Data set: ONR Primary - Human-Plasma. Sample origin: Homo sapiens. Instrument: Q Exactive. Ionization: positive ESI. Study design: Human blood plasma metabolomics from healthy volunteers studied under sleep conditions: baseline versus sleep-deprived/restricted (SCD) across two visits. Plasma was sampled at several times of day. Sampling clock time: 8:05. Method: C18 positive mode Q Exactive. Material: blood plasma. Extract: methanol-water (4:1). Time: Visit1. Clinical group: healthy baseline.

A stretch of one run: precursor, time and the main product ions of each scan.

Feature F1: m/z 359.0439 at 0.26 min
mz <- c(359.044, 269.048, 199.990, 287.059, 204.024, 301.038, 62.982, 132.003, 257.048, 255.033, 146.019, 134.019, 315.053, 138.052, 226.006, 160.034, 189.061, 313.038, 270.050, 96.922, 283.027, 271.064)
intensity <- c(100, 56, 18, 18, 14, 13, 10, 10, 8, 8, 5, 5, 5, 4, 4, 3, 3, 2, 2, 2, 2, 2)

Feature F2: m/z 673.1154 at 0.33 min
mz <- c(337.062, 315.079, 381.025, 204.024, 199.990, 279.056, 203.076, 247.066, 338.065, 132.003, 359.043, 316.082, 233.051, 217.056, 221.088, 673.119)
intensity <- c(100, 66, 35, 9, 8, 5, 5, 4, 4, 4, 4, 3, 3, 2, 2, 2)

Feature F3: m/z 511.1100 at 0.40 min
mz <- c(331.044, 287.054, 225.055, 243.064, 305.065, 269.044, 261.077, 331.084, 349.056, 199.075, 332.049, 149.820, 329.150, 66.025, 56.965)
intensity <- c(100, 46, 20, 18, 16, 12, 5, 4, 4, 3, 3, 3, 3, 2, 2)

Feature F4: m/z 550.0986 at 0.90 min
mz <- c(188.070, 205.097, 146.060, 112.100, 269.125, 173.223, 309.370, 109.855, 216.176, 57.989)
intensity <- c(100, 32, 23, 7, 6, 5, 5, 5, 4, 4)

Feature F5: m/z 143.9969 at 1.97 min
mz <- c(84.960, 120.024, 122.019, 102.970, 97.008, 120.981, 102.013, 78.997)
intensity <- c(100, 59, 49, 21, 19, 14, 2, 2)

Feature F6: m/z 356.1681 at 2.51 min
mz <- c(356.169, 272.448, 343.474, 177.198, 246.700, 92.196, 64.217)
intensity <- c(100, 6, 6, 5, 5, 5, 4)

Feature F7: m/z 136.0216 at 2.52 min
mz <- c(136.021, 91.054, 121.088, 107.049, 79.054, 77.100, 67.055, 90.947, 81.070)
intensity <- c(100, 5, 5, 5, 3, 3, 3, 2, 2)

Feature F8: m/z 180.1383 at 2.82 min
mz <- c(180.138, 56.965, 116.002, 97.991, 134.012, 116.972, 139.987, 123.068, 166.078, 148.961, 96.083)
intensity <- c(100, 95, 44, 44, 31, 26, 4, 4, 3, 3, 3)

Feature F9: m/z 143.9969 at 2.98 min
mz <- c(84.960, 120.024, 122.019, 97.007, 102.970, 120.981, 102.013, 60.958, 79.018, 88.023, 71.952, 78.997)
intensity <- c(100, 76, 68, 33, 22, 9, 7, 3, 3, 3, 2, 2)

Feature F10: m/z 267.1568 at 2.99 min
mz <- c(267.156, 197.080, 264.954, 154.976)
intensity <- c(100, 15, 3, 3)

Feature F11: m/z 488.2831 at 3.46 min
mz <- c(488.283, 345.189, 349.230, 168.192, 222.937, 88.893)
intensity <- c(100, 15, 5, 4, 4, 4)

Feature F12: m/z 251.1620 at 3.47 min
mz <- c(251.161, 51.011)
intensity <- c(100, 4)

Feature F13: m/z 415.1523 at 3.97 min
mz <- c(341.107, 131.002, 112.991, 225.044, 149.012, 363.844, 244.952, 118.876, 67.039)
intensity <- c(100, 67, 24, 22, 19, 19, 16, 14, 13)

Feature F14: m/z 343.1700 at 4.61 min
mz <- c(343.172, 297.167, 252.843, 295.144, 159.117, 53.020)
intensity <- c(100, 23, 5, 5, 5, 3)

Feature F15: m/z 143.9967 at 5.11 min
mz <- c(121.966, 84.960, 122.019, 79.018, 120.023, 62.929, 88.023, 102.970, 120.965, 97.008, 103.955, 60.958, 120.981, 56.965, 70.013, 103.054)
intensity <- c(100, 50, 46, 22, 18, 16, 15, 14, 10, 10, 10, 7, 6, 3, 3, 2)

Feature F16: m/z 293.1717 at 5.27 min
mz <- c(160.060, 132.065, 293.172, 77.000, 62.056)
intensity <- c(100, 67, 12, 7, 5)

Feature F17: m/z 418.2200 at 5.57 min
mz <- c(119.085, 120.089, 121.092)
intensity <- c(100, 75, 19)

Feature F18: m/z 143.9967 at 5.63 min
mz <- c(121.966, 84.960, 79.018, 122.019, 88.023, 62.929, 102.970, 120.023, 70.013, 60.958, 120.965, 97.008, 103.955, 56.965, 120.980, 103.054, 98.096, 97.028, 98.060)
intensity <- c(100, 63, 61, 47, 35, 23, 18, 17, 13, 10, 10, 10, 9, 8, 7, 5, 4, 3, 2)

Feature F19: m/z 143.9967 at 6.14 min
mz <- c(121.966, 79.018, 84.960, 88.023, 122.019, 62.929, 120.965, 56.965, 60.958, 70.013, 120.023, 102.970, 103.955, 97.008, 120.981, 98.096, 97.028, 72.046)
intensity <- c(100, 62, 54, 46, 35, 18, 17, 13, 11, 11, 11, 11, 10, 5, 4, 3, 3, 2)

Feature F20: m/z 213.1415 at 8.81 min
mz <- c(149.940, 131.930, 213.142, 88.076, 172.956, 90.903, 145.043, 129.048, 167.951, 195.131, 148.943, 74.962, 50.001)
intensity <- c(100, 36, 24, 13, 12, 6, 5, 4, 4, 4, 4, 3, 2)

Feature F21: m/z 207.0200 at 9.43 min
mz <- c(115.964, 133.975, 184.001, 165.113, 156.991, 165.991, 116.972, 166.097, 113.964)
intensity <- c(100, 38, 11, 8, 3, 3, 3, 3, 2)

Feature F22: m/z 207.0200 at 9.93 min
mz <- c(115.964, 133.975, 184.001, 165.991, 156.990, 116.972)
intensity <- c(100, 35, 12, 9, 6, 3)

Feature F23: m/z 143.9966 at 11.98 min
mz <- c(121.966, 79.018, 84.960, 88.023, 120.965, 122.019, 62.929, 102.970, 56.965, 103.955, 60.958, 70.013, 120.980, 120.023, 116.972, 61.928, 118.967, 97.007, 119.967, 97.028, 98.096, 134.012)
intensity <- c(100, 83, 65, 61, 29, 26, 21, 16, 15, 10, 9, 8, 8, 7, 6, 5, 5, 4, 3, 3, 2, 2)
